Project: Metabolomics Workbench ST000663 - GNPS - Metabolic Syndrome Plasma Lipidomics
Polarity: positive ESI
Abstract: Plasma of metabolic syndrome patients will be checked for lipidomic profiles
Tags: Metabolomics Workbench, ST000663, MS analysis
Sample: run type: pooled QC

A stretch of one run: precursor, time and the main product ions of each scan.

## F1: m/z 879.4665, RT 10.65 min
mz: 576.5017, 577.5129, 578.5205, 579.5249, 580.5299, 581.5382, 603.5325, 604.5364, 605.5391, 606.5444
Relative: 5, 30, 84, 100, 18, 6, 13, 52, 70, 9

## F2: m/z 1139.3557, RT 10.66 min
mz: 341.0186, 355.0692, 356.0695, 357.0673, 371.1026, 372.1021, 373.0970, 429.0856, 431.0957, 445.1208
Relative: 31, 93, 43, 28, 100, 40, 27, 43, 28, 43

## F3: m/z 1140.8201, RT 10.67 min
mz: 281.0534, 355.0716, 356.0745, 371.1012, 372.1023, 373.1005, 429.0865, 430.0910, 445.1126, 1140.8177
Relative: 8, 11, 6, 14, 9, 7, 8, 8, 12, 100

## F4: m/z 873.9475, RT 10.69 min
mz: 574.5817, 575.5094, 576.4955, 577.5096, 599.5165, 600.5071, 786.5961, 786.6139, 856.7271, 856.7766
Relative: 61, 57, 33, 13, 33, 100, 61, 15, 40, 40

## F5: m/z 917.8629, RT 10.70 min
mz: 589.5052, 601.5175, 602.5279, 603.5298, 604.5326, 605.5465, 618.5550, 620.5721, 629.5440, 899.8902
Relative: 10, 61, 15, 100, 32, 51, 68, 14, 14, 11

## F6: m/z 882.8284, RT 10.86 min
mz: 577.5128, 579.5273, 580.5328, 581.5389, 582.5483, 605.5455, 607.5640, 608.5619, 609.5648, 882.8298
Relative: 28, 54, 23, 17, 14, 31, 9, 18, 13, 100

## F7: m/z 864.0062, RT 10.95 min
mz: 307.2905, 563.5407, 564.5416, 577.5141, 578.5156, 589.5237, 589.5515, 590.5541, 604.5399, 846.8003
Relative: 6, 49, 86, 12, 27, 5, 41, 100, 6, 24

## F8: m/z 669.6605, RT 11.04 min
mz: 369.3526, 370.3540
Relative: 79, 100

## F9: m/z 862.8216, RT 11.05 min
mz: 563.5355, 565.5579, 575.4965, 577.5064, 589.5554, 603.5355, 845.7811, 845.8342, 862.8144
Relative: 72, 32, 33, 6, 100, 12, 31, 10, 53

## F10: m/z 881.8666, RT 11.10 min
mz: 552.5063, 579.5326, 580.5356, 607.5639, 608.5675
Relative: 6, 51, 100, 28, 61

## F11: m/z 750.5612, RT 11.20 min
mz: 88.1127, 163.0837, 748.1449
Relative: 100, 12, 52

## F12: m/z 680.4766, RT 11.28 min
mz: 495.2538, 495.2791, 551.3320, 607.3865, 607.4260, 663.4549, 663.4825, 680.4792
Relative: 12, 27, 33, 29, 5, 100, 20, 15

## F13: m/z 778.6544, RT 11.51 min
mz: 209.0021, 221.0388, 237.0445, 355.0646, 357.0819, 473.3307, 491.3365, 743.6103, 761.6118, 778.6517
Relative: 6, 8, 20, 8, 26, 12, 12, 78, 11, 100

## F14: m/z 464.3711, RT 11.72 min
mz: 73.0438, 74.0970, 88.1108, 149.0233, 149.0363, 149.0450, 431.0936
Relative: 29, 100, 5, 12, 18, 18, 18

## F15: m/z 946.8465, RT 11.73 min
mz: 369.3522, 623.5959, 647.5540, 647.5876, 647.6256, 647.6502, 649.5887, 673.5978, 673.6454, 946.8457
Relative: 28, 16, 21, 29, 17, 7, 99, 10, 26, 100

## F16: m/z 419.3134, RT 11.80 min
mz: 71.0868, 88.0763, 149.0208, 275.1599, 298.9246, 316.9502, 376.9863, 419.3077
Relative: 4, 7, 22, 13, 18, 14, 20, 100

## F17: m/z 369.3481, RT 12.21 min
mz: 164.9534, 182.9652, 192.9632, 266.9780, 311.1202, 352.1919, 369.3510
Relative: 26, 10, 7, 100, 7, 5, 62

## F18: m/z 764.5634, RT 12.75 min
mz: 102.1283, 579.5276, 764.5693
Relative: 10, 30, 100

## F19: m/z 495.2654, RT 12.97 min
mz: 413.2656, 495.2684
Relative: 100, 13

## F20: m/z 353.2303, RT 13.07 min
mz: 86.1001, 98.9750, 232.9159, 262.0949, 353.2304
Relative: 1, 1, 4, 1, 100

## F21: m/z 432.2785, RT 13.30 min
mz: 88.1154, 89.0592, 177.1157, 415.2131, 415.2488, 432.2787
Relative: 3, 8, 8, 3, 53, 100

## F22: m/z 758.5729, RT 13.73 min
mz: 184.0726, 281.0522, 341.0181, 355.0677, 415.0361, 429.0850, 503.1024, 758.5672
Relative: 19, 3, 2, 1, 2, 3, 3, 100

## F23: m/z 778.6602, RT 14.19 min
mz: 221.0476, 237.0435, 473.3284, 479.3026, 491.3403, 725.6044, 731.5807, 743.6179, 761.6318, 778.6570
Relative: 13, 10, 18, 5, 17, 7, 10, 100, 32, 91

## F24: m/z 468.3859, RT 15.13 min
mz: 88.1111, 102.1261, 127.1100, 149.0190, 283.1725, 451.3734
Relative: 71, 14, 32, 11, 71, 100

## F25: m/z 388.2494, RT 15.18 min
mz: 89.0604, 129.0543, 133.0854, 147.0674, 259.1879, 265.8668, 327.9213, 371.2253, 371.3147, 388.2551
Relative: 8, 28, 13, 7, 15, 11, 5, 88, 100, 74

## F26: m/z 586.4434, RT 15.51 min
mz: 195.0350, 313.2712, 413.2690, 551.5089, 569.4143, 586.4468
Relative: 2, 5, 21, 39, 9, 100

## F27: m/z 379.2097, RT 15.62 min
mz: 149.0233, 196.9415, 204.9749, 214.9532, 256.9551, 257.0042, 258.9527, 318.9860, 379.2069
Relative: 46, 5, 10, 100, 23, 12, 35, 19, 38

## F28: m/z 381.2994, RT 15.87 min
mz: 88.1137, 102.1280, 103.1337, 172.9436, 260.9568, 278.9843, 280.0875, 320.9514, 320.9969, 381.2976
Relative: 1, 9, 2, 4, 10, 1, 2, 6, 2, 100

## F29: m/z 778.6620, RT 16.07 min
mz: 221.0472, 237.0424, 473.3294, 479.3020, 491.3372, 725.6036, 731.5822, 743.6192, 761.6285, 778.6556
Relative: 11, 8, 13, 5, 21, 5, 6, 100, 29, 84

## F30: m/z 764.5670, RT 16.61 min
mz: 102.1280, 579.5333, 764.5714
Relative: 12, 28, 100
